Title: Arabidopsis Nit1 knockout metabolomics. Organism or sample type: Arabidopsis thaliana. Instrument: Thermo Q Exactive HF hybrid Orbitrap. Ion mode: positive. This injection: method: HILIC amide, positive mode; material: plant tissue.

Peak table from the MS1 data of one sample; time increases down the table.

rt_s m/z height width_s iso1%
153 101.845 1.3e6 2 -
153 161.111 6.5e6 3 6
153 146.118 3.8e6 3 -
153 103.125 2.7e6 3 -
154 100.076 7.8e6 3 -
154 102.122 1.9e6 3 -
154 102.134 1.6e6 3 -
154 102.147 1.5e6 4 -
154 375.330 1.3e6 3 -
154 218.129 1.0e6 2 -
155 81.034 3.8e6 2 -
155 442.171 1.6e6 6 23
156 237.112 6.9e6 5 14
156 146.063 5.4e6 4 -
156 209.154 4.6e6 11 13
156 359.170 3.0e6 9 -
156 341.171 2.8e6 6 17
156 284.113 1.6e6 7 13
156 129.102 1.6e6 32 -
156 125.060 1.1e6 4 -
156 190.108 1.6e6 5 14
156 284.186 1.1e6 3 -
157 371.207 4.1e6 6 26
157 189.142 4.0e6 2 -
157 133.101 3.0e6 6 13
157 137.096 2.1e6 6 12
157 298.056 1.0e6 5 -
157 191.143 5.8e6 7 12
157 176.147 2.0e6 2 -
157 366.213 1.6e6 8 17
158 283.079 3.6e6 5 11
158 69.529 1.4e6 6 -
158 98.060 1.4e6 7 -
158 137.060 1.1e6 7 -
159 299.053 9.0e6 6 12
159 306.155 1.1e6 7 19
159 100.076 8.6e6 7 -
159 170.081 3.2e6 4 9
159 132.102 1.5e6 3 -
160 387.202 6.6e6 12 22
